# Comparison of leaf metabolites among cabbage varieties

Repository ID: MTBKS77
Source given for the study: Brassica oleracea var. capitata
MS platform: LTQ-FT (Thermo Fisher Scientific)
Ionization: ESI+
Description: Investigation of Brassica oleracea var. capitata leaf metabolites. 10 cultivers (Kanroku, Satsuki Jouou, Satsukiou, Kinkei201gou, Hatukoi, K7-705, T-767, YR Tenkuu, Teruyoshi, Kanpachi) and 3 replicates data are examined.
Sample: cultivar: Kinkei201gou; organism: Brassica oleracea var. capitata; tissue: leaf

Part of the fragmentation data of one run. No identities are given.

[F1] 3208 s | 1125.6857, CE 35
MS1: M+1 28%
1066.5767=100
1067.6040=94
1107.6752=25
1106.6823=19
995.6510=7
996.7222=6
1097.6792=4
1096.6460=4
1039.6547=3
1038.5964=3

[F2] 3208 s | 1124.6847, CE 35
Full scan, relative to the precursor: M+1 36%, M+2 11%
1066.6135=100
1065.6415=42
1106.7028=24
1105.7919=11
995.6211=7
1096.6407=4
1038.6531=4
994.7189=3

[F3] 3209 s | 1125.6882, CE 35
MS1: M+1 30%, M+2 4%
1067.6096=100
1066.6729=53
1107.6046=27
1106.6689=10
1065.9517=9
996.6956=6
995.6862=4
1039.7026=4
1097.6035=4

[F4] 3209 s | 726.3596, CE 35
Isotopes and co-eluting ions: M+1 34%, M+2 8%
613.3586=100
614.6719=98
469.4351=71
573.3597=55
465.4276=43
652.0836=43
707.6293=39
655.6862=37
566.6365=36
357.1215=33
627.4047=31
387.2455=30
621.4307=30
431.0253=22

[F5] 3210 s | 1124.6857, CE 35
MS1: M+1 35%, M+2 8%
1066.6174=100
1065.6267=91
1106.6365=24
1105.6854=22
994.5198=7
995.6194=7
1096.6425=4
1095.6593=3

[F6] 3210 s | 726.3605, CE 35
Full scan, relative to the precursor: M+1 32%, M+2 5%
613.4469=100
708.5828=48
707.4481=48
524.2177=41
690.7889=41
655.3679=36
568.5084=36
639.4243=33
614.5539=30
649.7241=26
599.0149=24
609.3473=24
544.3421=22
612.4489=21

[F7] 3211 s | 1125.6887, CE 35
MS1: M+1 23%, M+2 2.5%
1066.7798=100
1067.6672=92
1107.6503=30
1106.6257=19
1065.9263=10
996.6118=8
995.6152=7
1097.7651=4
1039.6724=4
1096.7134=3
1038.6775=3

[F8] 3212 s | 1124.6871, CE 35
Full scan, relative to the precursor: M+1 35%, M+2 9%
1066.6227=100
1065.6820=85
1105.7788=22
1106.6782=21
995.5889=7
994.4955=6
1096.6611=4
1037.8157=3
1038.6486=3

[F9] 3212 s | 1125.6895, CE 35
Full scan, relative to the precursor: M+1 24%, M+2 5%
1066.7125=100
1067.6516=97
1107.6409=29
1106.5791=26
1066.0723=19
995.6764=9
996.6207=7
1039.6611=4
1096.6494=4
1038.6281=3

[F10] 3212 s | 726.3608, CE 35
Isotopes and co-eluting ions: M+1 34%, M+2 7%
613.3441=100
329.1622=68
614.4008=68
486.2091=45
283.2019=43
503.3790=41
545.1667=40
699.1293=39
317.1730=37
619.1602=37
654.4049=34
382.4005=33
596.6738=30
374.3995=30

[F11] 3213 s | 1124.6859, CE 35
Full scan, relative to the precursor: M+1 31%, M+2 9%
1066.6340=100
1065.7140=74
1106.5933=25
1105.6138=17
995.5732=8
994.5530=6
1038.6016=4
1096.7225=4

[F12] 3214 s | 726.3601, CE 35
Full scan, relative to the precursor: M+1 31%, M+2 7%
613.5850=100
708.3266=50
614.5660=43
707.4423=32
596.6736=27
560.7357=24
612.3183=22
449.3842=17
318.2717=16
689.2868=16
446.2681=13
667.6301=12
654.5484=12
485.3796=11

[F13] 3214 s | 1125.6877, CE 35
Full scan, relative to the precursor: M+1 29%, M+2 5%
1066.6057=100
1067.6343=64
1106.6550=22
1107.7002=16
995.7816=4
996.7024=4
1096.5848=4

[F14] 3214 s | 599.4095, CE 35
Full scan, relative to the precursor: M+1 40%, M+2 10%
581.3763=100
221.1562=91
419.2121=64
391.3605=52
507.2874=34
299.1901=28
387.3140=28
377.3745=27
431.2755=27
209.1194=25
223.1678=24
365.2728=23
543.3338=22
251.2024=22

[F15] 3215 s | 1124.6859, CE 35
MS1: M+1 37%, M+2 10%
1066.6154=100
1065.6289=55
1106.6394=24
1105.6982=14
995.5389=6
1038.7480=4
1096.6946=4
994.5198=4

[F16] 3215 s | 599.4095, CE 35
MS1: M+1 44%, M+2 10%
221.1456=100
581.3467=87
419.3138=43
391.3947=37
507.2862=36
543.2991=34
431.3616=28
299.2919=26
541.4044=23
387.2343=22
413.3954=21
365.2331=20
207.1833=19
223.1633=19

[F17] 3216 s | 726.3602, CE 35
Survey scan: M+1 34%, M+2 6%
613.2853=100
470.3774=83
707.6148=75
709.4584=73
587.8162=73
708.4290=72
627.5298=48
516.4387=39
592.4662=37
308.8777=35
614.5568=32
407.2893=29
613.8901=26
215.2086=26

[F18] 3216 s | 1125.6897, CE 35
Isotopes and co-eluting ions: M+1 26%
1066.6537=100
1067.5948=86
1106.5872=24
1107.6401=23
1065.9310=12
995.5774=9
996.5754=7
1096.6320=4

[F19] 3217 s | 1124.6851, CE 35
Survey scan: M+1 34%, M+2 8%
1066.6244=100
1065.6245=39
1106.6797=22
1105.7567=10
995.6968=7
1038.6523=4
1096.7612=4
994.5485=4

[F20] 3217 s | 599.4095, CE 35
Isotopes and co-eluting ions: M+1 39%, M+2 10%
581.3881=100
221.1321=93
419.4082=61
543.3707=54
387.2280=49
391.1224=46
299.1396=41
431.2081=40
507.3901=36
223.1955=23
247.1365=18
209.1283=18
181.1700=17
365.2823=17

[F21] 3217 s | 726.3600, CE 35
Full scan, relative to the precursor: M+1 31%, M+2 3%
613.3447=100
596.4826=80
708.6094=66
614.3825=44
601.1707=27
597.2825=23
585.3312=21
699.4422=19
609.6259=18
681.2750=16
484.5281=16
680.1988=15
668.0480=13
637.7751=12

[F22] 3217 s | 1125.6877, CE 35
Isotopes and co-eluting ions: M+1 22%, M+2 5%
1066.5833=100
1067.6165=81
1106.6241=23
1107.6586=20
995.6682=7
996.6418=4
1039.5928=3
1038.6335=3

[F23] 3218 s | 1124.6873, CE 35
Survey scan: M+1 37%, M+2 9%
1066.6136=100
1065.6603=68
1106.6790=24
1105.6945=15
995.6237=7
994.5952=6
1096.7693=4
1038.6328=4

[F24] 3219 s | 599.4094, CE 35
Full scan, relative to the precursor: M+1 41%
581.4592=100
221.1681=73
419.3145=68
391.2731=47
387.2188=37
299.2449=36
507.3941=36
543.2907=31
223.1837=28
247.2148=25
431.1164=24
365.1744=23
260.9955=20
377.2423=20

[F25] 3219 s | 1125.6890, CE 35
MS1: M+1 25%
1066.5165=100
1067.5969=75
1106.6992=20
1107.6860=19
995.6052=7
996.6204=5
1038.5990=4
1096.5715=4
1097.7601=4

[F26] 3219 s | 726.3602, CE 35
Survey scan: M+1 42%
707.6404=100
471.7332=90
614.4135=80
655.0220=74
597.4999=65
445.1169=61
613.4978=61
708.3489=58
680.3452=55
690.1075=54
608.2949=48
472.4445=46
455.1818=46
641.2951=45

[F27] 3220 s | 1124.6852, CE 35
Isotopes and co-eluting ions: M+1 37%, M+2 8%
1066.6122=100
1065.6349=61
1106.6296=22
1105.6350=16
995.6260=7
994.5448=6
1038.5878=4
1096.7378=3

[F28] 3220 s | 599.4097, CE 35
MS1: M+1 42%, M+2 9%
221.1078=100
581.3170=86
391.3546=52
507.3698=35
419.4055=34
431.3380=33
543.4766=31
299.2808=28
387.3646=26
365.1346=24
313.2529=21
413.3658=20
209.1301=17
223.1178=16

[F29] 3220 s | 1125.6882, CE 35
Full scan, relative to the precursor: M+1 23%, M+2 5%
1067.6359=100
1066.7178=90
1106.6484=25
1107.6884=24
1066.0378=19
995.4609=10
996.7031=6
1038.6470=3
1039.7280=3

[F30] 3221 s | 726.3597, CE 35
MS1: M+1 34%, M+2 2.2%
613.5526=100
614.3591=75
707.6072=66
709.5447=38
484.3262=31
567.6487=17
587.5513=17
509.4067=17
487.2916=15
677.1646=14
469.2979=13
444.3425=12
468.4165=11
524.3684=10
